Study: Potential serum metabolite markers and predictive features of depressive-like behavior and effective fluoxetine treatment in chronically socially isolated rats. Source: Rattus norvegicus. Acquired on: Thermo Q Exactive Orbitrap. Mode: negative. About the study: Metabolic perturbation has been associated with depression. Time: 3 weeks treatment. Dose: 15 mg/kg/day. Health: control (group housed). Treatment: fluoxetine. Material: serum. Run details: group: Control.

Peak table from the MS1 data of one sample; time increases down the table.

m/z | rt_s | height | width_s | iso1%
83.0255 | 61 | 1.5e5 | 34 | -
241.1448 | 61 | 1.5e5 | 21 | -
269.1759 | 61 | 1.1e5 | 17 | -
155.0726 | 61 | 1.1e5 | 24 | -
197.1190 | 61 | 8.8e4 | 17 | -
343.2127 | 61 | 8.8e4 | 17 | -
140.0365 | 61 | 8.5e4 | 20 | -
194.0828 | 61 | 7.7e4 | 20 | -
161.0464 | 61 | 7.4e4 | 17 | -
103.0411 | 64 | 6.3e5 | 27 | -
885.5503 | 64 | 5.1e5 | 10 | 48
134.8960 | 64 | 4.9e5 | 17 | -
126.9372 | 64 | 4.9e5 | 14 | -
160.8430 | 64 | 4.5e5 | 10 | -
66.0097 | 64 | 4.5e5 | 10 | -
162.8401 | 64 | 4.4e5 | 10 | -
291.0663 | 64 | 4.0e5 | 14 | -
116.9085 | 64 | 3.9e5 | 14 | -
118.9054 | 64 | 3.7e5 | 14 | -
92.0352 | 64 | 3.5e5 | 17 | -
128.9343 | 64 | 3.2e5 | 14 | -
116.9299 | 64 | 2.8e5 | 30 | -
345.0509 | 64 | 2.3e5 | 17 | -
131.0362 | 64 | 2.1e5 | 10 | -
857.5185 | 64 | 1.6e5 | 10 | -
100.9347 | 64 | 1.6e5 | 17 | -
75.0089 | 64 | 1.4e5 | 17 | -
206.9974 | 64 | 1.3e5 | 17 | -
120.9025 | 64 | 1.3e5 | 14 | -
256.0651 | 68 | 3.5e5 | 14 | -
146.9671 | 68 | 1.3e5 | 17 | -
254.0801 | 68 | 5.4e4 | 14 | -
204.1246 | 68 | 3.6e4 | 14 | -
161.9147 | 68 | 1.5e4 | 14 | -
62.9853 | 68 | 1.2e4 | 14 | -
311.2230 | 71 | 6.5e5 | 14 | -
281.0989 | 71 | 1.1e5 | 14 | -
172.0414 | 71 | 7.0e4 | 17 | -
138.0320 | 71 | 5.2e4 | 24 | -
219.1071 | 71 | 4.1e4 | 24 | -
430.1273 | 71 | 2.0e4 | 14 | -
121.0057 | 71 | 1.8e4 | 20 | -
181.0880 | 75 | 6.5e5 | 10 | -
398.2185 | 75 | 2.9e5 | 10 | -
371.1994 | 75 | 2.3e5 | 10 | -
281.0124 | 75 | 1.2e5 | 14 | -
137.0984 | 75 | 9.7e4 | 14 | -
195.1032 | 75 | 4.9e4 | 17 | -
221.0128 | 75 | 3.5e4 | 14 | -
412.1975 | 75 | 2.7e4 | 14 | -
141.9248 | 75 | 2.2e4 | 14 | -
380.1742 | 75 | 1.3e4 | 14 | -
452.1920 | 75 | 1.3e4 | 14 | -
159.1037 | 78 | 5.5e5 | 14 | -
195.0304 | 78 | 3.2e5 | 10 | -
171.0672 | 78 | 2.6e5 | 14 | -
215.1295 | 78 | 1.9e5 | 14 | -
235.0283 | 78 | 4.8e4 | 17 | -
253.1444 | 78 | 4.1e4 | 10 | -
63.9925 | 78 | 2.7e4 | 17 | -
437.2905 | 82 | 5.2e5 | 10 | -
271.2277 | 82 | 4.3e5 | 13 | -
351.2175 | 82 | 3.5e5 | 13 | -
225.1137 | 82 | 3.4e5 | 13 | -
199.0982 | 82 | 2.8e5 | 10 | -
163.0412 | 82 | 2.7e5 | 26 | -
125.0984 | 82 | 2.2e5 | 10 | -
183.1034 | 82 | 1.9e5 | 20 | -
329.2333 | 82 | 1.8e5 | 10 | -
125.9301 | 82 | 1.6e5 | 20 | -
375.2178 | 82 | 1.6e5 | 13 | -
60.2458 | 82 | 1.6e5 | 13 | -
227.1295 | 82 | 1.5e5 | 13 | -
414.2131 | 82 | 1.2e5 | 17 | -
213.1136 | 82 | 1.1e5 | 13 | -
243.1238 | 82 | 1.1e5 | 10 | -
208.0983 | 82 | 7.4e4 | 10 | -
61.9864 | 82 | 6.7e4 | 31 | -
193.0511 | 82 | 6.6e4 | 13 | -
269.1397 | 82 | 6.1e4 | 13 | -
403.1887 | 82 | 6.0e4 | 13 | -
391.2130 | 82 | 5.8e4 | 13 | -
122.0261 | 82 | 5.8e4 | 13 | -
169.0879 | 82 | 5.0e4 | 14 | -
383.2075 | 82 | 4.7e4 | 13 | -
204.0306 | 82 | 4.7e4 | 13 | -
239.1294 | 82 | 2.4e4 | 17 | -
154.0520 | 85 | 6.6e5 | 17 | -
367.2124 | 85 | 3.0e5 | 17 | 17
197.0825 | 85 | 1.3e5 | 10 | -
152.0364 | 85 | 7.7e4 | 10 | -
241.1449 | 85 | 5.7e4 | 10 | -
134.0008 | 85 | 3.9e4 | 13 | -
94.0055 | 85 | 3.3e4 | 13 | -
257.1399 | 85 | 3.2e4 | 10 | -
285.1343 | 85 | 2.9e4 | 10 | -
119.0264 | 85 | 2.3e4 | 13 | -
143.0361 | 88 | 2.2e5 | 20 | -
121.0308 | 92 | 5.2e5 | 13 | -
134.8663 | 92 | 2.4e5 | 29 | -
186.0463 | 95 | 6.1e5 | 10 | -
156.0677 | 95 | 4.7e5 | 16 | -
217.0720 | 95 | 3.7e5 | 16 | -
120.9024 | 95 | 3.5e5 | 13 | -
195.8116 | 95 | 3.0e5 | 16 | -
157.0516 | 95 | 2.7e5 | 16 | -
217.1085 | 95 | 2.7e5 | 10 | -
197.8086 | 95 | 1.9e5 | 19 | -
199.8056 | 95 | 1.4e5 | 19 | -
221.0127 | 98 | 2.5e5 | 32 | -
160.8979 | 98 | 1.6e5 | 26 | -
162.8950 | 98 | 1.6e5 | 23 | -
215.0933 | 98 | 1.2e5 | 26 | -
72.9932 | 98 | 1.2e5 | 23 | -
231.9319 | 98 | 8.7e4 | 49 | -
230.1036 | 101 | 5.3e5 | 19 | -
85.0299 | 101 | 2.8e5 | 26 | -
134.8960 | 101 | 2.4e5 | 26 | -
203.0933 | 101 | 1.4e5 | 19 | -
267.1086 | 104 | 2.7e5 | 10 | -
147.0134 | 104 | 2.0e5 | 10 | -
265.0751 | 108 | 6.1e5 | 13 | -
293.1062 | 108 | 3.6e5 | 13 | -
188.9504 | 108 | 2.3e5 | 26 | -
337.0389 | 108 | 2.2e5 | 10 | -
100.9345 | 108 | 1.9e5 | 42 | -
303.0811 | 108 | 8.6e4 | 10 | -
240.9791 | 108 | 8.2e4 | 16 | -
136.8641 | 108 | 7.9e4 | 16 | -
89.0163 | 111 | 3.8e5 | 26 | -
216.0880 | 111 | 2.9e5 | 13 | -
243.9920 | 111 | 2.7e5 | 10 | -
262.0754 | 111 | 2.1e5 | 13 | -
101.0255 | 111 | 1.8e5 | 13 | -
161.0466 | 114 | 3.9e5 | 13 | -
230.0130 | 114 | 2.5e5 | 13 | -
115.0049 | 117 | 3.9e5 | 13 | -
207.0126 | 117 | 2.3e5 | 10 | -
258.0442 | 117 | 2.0e5 | 13 | -
191.0028 | 117 | 1.7e5 | 10 | -
199.0078 | 117 | 1.6e5 | 19 | -
248.0961 | 117 | 1.6e5 | 10 | -
332.1178 | 117 | 1.5e5 | 10 | -
159.0308 | 117 | 1.1e5 | 23 | -
275.0229 | 117 | 1.1e5 | 13 | -
264.9658 | 117 | 8.2e4 | 13 | -
334.1328 | 117 | 6.0e4 | 16 | -
79.9561 | 117 | 2.6e4 | 42 | -
152.9873 | 121 | 5.9e5 | 13 | -
192.9818 | 121 | 5.3e5 | 13 | -
236.0964 | 121 | 4.3e5 | 13 | -
247.0281 | 121 | 4.3e5 | 13 | -
117.0242 | 121 | 4.0e5 | 13 | -
243.0332 | 121 | 3.2e5 | 13 | -
231.0334 | 121 | 2.5e5 | 13 | -
177.0235 | 121 | 2.4e5 | 13 | -
274.0390 | 121 | 2.3e5 | 10 | -
117.0263 | 121 | 2.1e5 | 16 | -
324.0005 | 121 | 1.5e5 | 39 | -
191.9981 | 121 | 1.2e5 | 10 | -
276.0179 | 121 | 1.1e5 | 13 | -
273.0439 | 121 | 9.6e4 | 13 | -
291.0908 | 121 | 8.8e4 | 16 | -
373.1325 | 121 | 7.1e4 | 13 | -
293.0155 | 121 | 6.8e4 | 13 | -
353.0337 | 121 | 5.3e4 | 13 | -
89.0074 | 121 | 4.4e4 | 32 | -
278.9234 | 121 | 4.1e4 | 26 | -
99.0097 | 124 | 4.3e5 | 10 | -
257.0280 | 124 | 3.4e5 | 10 | -
201.9976 | 124 | 7.5e4 | 19 | -
173.0827 | 124 | 6.6e4 | 29 | -
175.0256 | 124 | 5.3e4 | 16 | -
309.0073 | 130 | 8.6e4 | 13 | -
173.0270 | 130 | 7.4e4 | 13 | -
653.3019 | 130 | 4.6e4 | 10 | -
157.9018 | 134 | 5.5e5 | 13 | -
74.0249 | 134 | 2.2e5 | 10 | -
190.0365 | 134 | 2.0e5 | 13 | -
320.1172 | 134 | 1.0e5 | 20 | -
361.1501 | 134 | 8.8e4 | 10 | -
231.9922 | 134 | 7.6e4 | 13 | -
187.0619 | 134 | 7.2e4 | 19 | -
107.0515 | 134 | 2.5e4 | 19 | -
216.9815 | 137 | 3.3e5 | 16 | -
180.8797 | 137 | 2.7e5 | 26 | -
137.0255 | 137 | 2.3e5 | 16 | -
89.0343 | 137 | 1.6e5 | 16 | -
144.0313 | 137 | 1.1e5 | 13 | -
248.0601 | 137 | 7.9e4 | 16 | -
333.1554 | 137 | 6.3e4 | 22 | -
174.0779 | 137 | 4.7e4 | 16 | -
96.9611 | 140 | 2.4e5 | 10 | -
231.0334 | 140 | 2.3e5 | 16 | -
279.0719 | 140 | 1.2e5 | 10 | -
99.0462 | 140 | 9.3e4 | 10 | -
190.0517 | 140 | 6.5e4 | 20 | -
135.0464 | 143 | 2.7e5 | 10 | -
276.0182 | 143 | 2.5e5 | 10 | -
291.0179 | 143 | 1.3e5 | 10 | -
215.9974 | 143 | 9.7e4 | 10 | -
101.0254 | 143 | 9.0e4 | 16 | -
258.0618 | 143 | 7.6e4 | 10 | -
290.1067 | 143 | 6.6e4 | 19 | -
79.9566 | 143 | 5.8e4 | 16 | -
248.0235 | 143 | 3.8e4 | 16 | -
114.0209 | 143 | 3.2e4 | 23 | -
217.0529 | 147 | 5.4e5 | 13 | -
238.9692 | 147 | 4.0e5 | 13 | -
251.0595 | 147 | 3.0e5 | 16 | -
349.0023 | 147 | 1.5e5 | 13 | -
119.0515 | 147 | 8.8e4 | 13 | -
239.0596 | 147 | 6.2e4 | 16 | -
202.0728 | 150 | 2.8e5 | 13 | -
116.0519 | 150 | 2.1e5 | 17 | -
215.1043 | 150 | 2.1e5 | 13 | -
363.0755 | 150 | 1.4e5 | 13 | -
259.1296 | 150 | 1.2e5 | 13 | -
169.0185 | 150 | 1.1e5 | 13 | -
261.0072 | 150 | 5.2e4 | 13 | -
290.0702 | 150 | 3.8e4 | 13 | -
135.8959 | 150 | 3.2e4 | 43 | -
258.0081 | 150 | 3.1e4 | 16 | -
138.0318 | 150 | 3.0e4 | 13 | -
157.0127 | 150 | 2.8e4 | 26 | -
146.0470 | 153 | 5.1e5 | 13 | -
635.4533 | 153 | 4.4e5 | 16 | 40
134.8959 | 153 | 2.3e5 | 23 | -
87.0073 | 153 | 1.2e5 | 20 | -
74.0249 | 153 | 7.9e4 | 13 | -
220.0654 | 153 | 7.7e4 | 13 | -
188.0361 | 153 | 7.0e4 | 20 | -
330.0291 | 153 | 5.4e4 | 13 | -
179.0392 | 153 | 4.5e4 | 13 | -
200.0934 | 153 | 3.1e4 | 13 | -
319.1400 | 153 | 1.7e4 | 16 | -
210.0236 | 156 | 6.3e5 | 13 | -
670.4179 | 156 | 1.8e5 | 17 | 40
102.0206 | 156 | 1.8e5 | 26 | -
218.0133 | 156 | 1.4e5 | 13 | -
356.1536 | 156 | 9.8e4 | 16 | -
496.2737 | 156 | 7.8e4 | 13 | -
320.1537 | 156 | 3.5e4 | 20 | -
263.0439 | 160 | 5.5e5 | 13 | -
119.0363 | 160 | 1.9e5 | 17 | -
89.0475 | 160 | 1.7e5 | 52 | -
188.9504 | 160 | 1.4e5 | 52 | -
204.0882 | 160 | 1.2e5 | 13 | -
148.9924 | 160 | 9.2e4 | 23 | -
125.0256 | 160 | 8.1e4 | 13 | -
111.0214 | 160 | 7.1e4 | 17 | -
395.0077 | 160 | 4.9e4 | 20 | -
645.3958 | 160 | 4.6e4 | 13 | -
345.1014 | 160 | 3.3e4 | 26 | -
184.0623 | 160 | 2.9e4 | 30 | -
181.0184 | 160 | 2.8e4 | 49 | -
538.3208 | 160 | 2.3e4 | 13 | -
92.9754 | 160 | 2.0e4 | 20 | -
89.0278 | 163 | 5.7e5 | 33 | -
642.3863 | 163 | 5.2e5 | 13 | 37
745.4207 | 163 | 2.6e5 | 13 | -
71.0139 | 163 | 1.8e5 | 43 | -
605.4061 | 163 | 1.7e5 | 17 | 40
203.9976 | 163 | 1.3e5 | 13 | -
136.8928 | 163 | 9.3e4 | 26 | -
160.0083 | 163 | 5.4e4 | 13 | -
309.1013 | 163 | 4.9e4 | 26 | -
244.0827 | 163 | 2.9e4 | 13 | -
144.9608 | 163 | 2.5e4 | 40 | -
61.9865 | 163 | 2.2e4 | 17 | -
115.0050 | 166 | 5.6e5 | 13 | -
615.3676 | 166 | 5.2e5 | 17 | 36
242.0131 | 166 | 4.7e5 | 13 | -
137.0367 | 166 | 4.4e5 | 17 | -
189.0583 | 166 | 3.9e5 | 13 | -
577.3746 | 166 | 3.1e5 | 13 | 36
145.0629 | 166 | 2.3e5 | 13 | -
177.0412 | 166 | 2.1e5 | 13 | -
133.0155 | 166 | 2.0e5 | 17 | -
102.0571 | 166 | 1.5e5 | 13 | -
145.0517 | 166 | 1.4e5 | 23 | -
105.0205 | 166 | 1.3e5 | 20 | -
134.0552 | 166 | 1.3e5 | 33 | -
168.0675 | 166 | 1.2e5 | 16 | -
159.0308 | 166 | 1.1e5 | 13 | -
271.1299 | 166 | 1.0e5 | 13 | -
787.4862 | 166 | 9.9e4 | 10 | -
233.1032 | 166 | 9.3e4 | 23 | -
203.0569 | 166 | 7.7e4 | 36 | -
306.9949 | 166 | 7.5e4 | 13 | -
321.0106 | 166 | 5.7e4 | 17 | -
275.1137 | 166 | 5.7e4 | 13 | -
389.2182 | 166 | 5.4e4 | 13 | -
205.0358 | 166 | 5.3e4 | 17 | -
80.9656 | 166 | 5.2e4 | 23 | -
288.0004 | 166 | 5.1e4 | 10 | -
173.0462 | 166 | 4.4e4 | 23 | -
159.0672 | 166 | 4.2e4 | 43 | -
162.8401 | 166 | 4.1e4 | 49 | -
343.1395 | 166 | 3.5e4 | 26 | -
167.0358 | 166 | 2.9e4 | 17 | -
219.0515 | 166 | 2.9e4 | 13 | -
64.3779 | 166 | 2.7e4 | 13 | -
243.0640 | 170 | 5.6e5 | 13 | -
202.0727 | 170 | 2.9e5 | 13 | -
806.4161 | 170 | 1.5e5 | 13 | -
174.0779 | 170 | 1.5e5 | 20 | -
494.2581 | 170 | 1.5e5 | 16 | 31
234.0620 | 170 | 1.5e5 | 16 | -
587.3354 | 170 | 1.3e5 | 13 | -
161.0230 | 170 | 1.0e5 | 16 | -
398.1011 | 170 | 8.1e4 | 13 | -
124.0780 | 170 | 7.9e4 | 13 | -
160.8431 | 170 | 5.1e4 | 46 | -
209.0493 | 170 | 2.6e4 | 16 | -
208.0655 | 173 | 3.4e5 | 20 | -
611.0689 | 173 | 2.9e5 | 13 | -
253.0929 | 173 | 2.4e5 | 13 | -
347.1169 | 173 | 2.4e5 | 20 | -
200.0207 | 173 | 1.5e5 | 13 | -
254.0130 | 173 | 1.3e5 | 16 | -
680.4024 | 173 | 1.3e5 | 13 | -
128.0306 | 173 | 1.0e5 | 13 | -
708.4335 | 173 | 1.0e5 | 16 | 36
247.0280 | 173 | 8.9e4 | 23 | -
146.0622 | 173 | 8.6e4 | 13 | -
549.3432 | 173 | 7.0e4 | 13 | -
826.3772 | 173 | 6.5e4 | 13 | -
352.1221 | 173 | 6.4e4 | 16 | -
131.0388 | 173 | 5.6e4 | 16 | -
292.1223 | 173 | 5.6e4 | 23 | -
120.0467 | 173 | 2.8e4 | 33 | -
88.0045 | 173 | 2.1e4 | 52 | -
303.1083 | 173 | 2.0e4 | 23 | -
138.0572 | 176 | 6.6e5 | 16 | 6
133.0307 | 176 | 4.8e5 | 16 | -
484.0012 | 176 | 4.7e5 | 13 | 17
464.3015 | 176 | 4.5e5 | 13 | 29
178.0280 | 176 | 3.5e5 | 16 | -
456.0605 | 176 | 3.3e5 | 13 | -
467.0220 | 176 | 2.9e5 | 13 | -
128.0316 | 176 | 1.5e5 | 19 | -
426.0502 | 176 | 1.2e5 | 13 | -
229.0177 | 176 | 9.9e4 | 16 | -
68.2532 | 176 | 9.0e4 | 16 | -
593.3450 | 176 | 8.1e4 | 10 | -
108.0467 | 176 | 8.1e4 | 20 | -
294.1379 | 176 | 7.9e4 | 13 | -
166.0099 | 176 | 6.4e4 | 16 | -
523.3274 | 176 | 6.0e4 | 16 | -
149.0617 | 176 | 5.7e4 | 16 | -
99.9267 | 176 | 3.8e4 | 59 | -
362.1643 | 176 | 3.2e4 | 26 | -
122.0260 | 176 | 3.0e4 | 43 | -
185.9945 | 176 | 2.5e4 | 16 | -
127.9980 | 176 | 2.3e4 | 16 | -
258.0080 | 179 | 4.0e5 | 13 | -
179.0028 | 179 | 3.8e5 | 13 | -
162.0571 | 179 | 3.1e5 | 13 | -
153.0204 | 179 | 1.6e5 | 16 | -
132.8690 | 179 | 1.6e5 | 39 | -
164.0130 | 179 | 1.5e5 | 23 | -
279.0597 | 179 | 1.5e5 | 13 | -
254.0494 | 179 | 1.2e5 | 13 | -
155.8752 | 179 | 1.2e5 | 39 | -
143.0360 | 179 | 1.2e5 | 13 | -
227.9612 | 179 | 1.2e5 | 13 | -
218.9971 | 179 | 1.1e5 | 13 | -
134.8663 | 179 | 9.6e4 | 36 | -
188.0571 | 179 | 9.5e4 | 13 | -
129.0336 | 179 | 8.3e4 | 16 | -
243.9679 | 179 | 7.2e4 | 39 | -
232.9762 | 179 | 7.1e4 | 13 | -
162.0406 | 179 | 6.6e4 | 10 | -
96.9610 | 179 | 6.2e4 | 23 | -
157.8729 | 179 | 5.5e4 | 39 | -
364.9968 | 179 | 5.1e4 | 16 | -
263.0915 | 179 | 4.8e4 | 13 | -
278.0992 | 179 | 4.4e4 | 10 | -
136.8642 | 179 | 4.2e4 | 26 | -
231.0877 | 179 | 3.8e4 | 39 | -
189.9506 | 179 | 3.0e4 | 46 | -
231.0624 | 179 | 2.8e4 | 16 | -
216.0515 | 179 | 2.1e4 | 23 | -
196.0232 | 179 | 1.6e4 | 20 | -
315.0478 | 183 | 4.1e5 | 13 | -
164.0519 | 183 | 2.2e5 | 16 | -
190.0729 | 183 | 1.9e5 | 13 | -
363.1660 | 183 | 1.5e5 | 16 | -
237.0442 | 183 | 5.1e4 | 13 | -
194.0134 | 183 | 4.6e4 | 13 | -
191.0317 | 183 | 3.3e4 | 16 | -
240.0338 | 186 | 2.4e5 | 16 | -
486.0168 | 186 | 2.4e5 | 13 | -
230.0130 | 186 | 1.9e5 | 16 | -
428.0654 | 186 | 4.8e4 | 16 | -
335.1710 | 186 | 3.4e4 | 13 | -
173.0099 | 189 | 3.8e5 | 19 | -
100.9346 | 189 | 2.7e5 | 39 | -
197.0131 | 189 | 2.1e5 | 19 | -
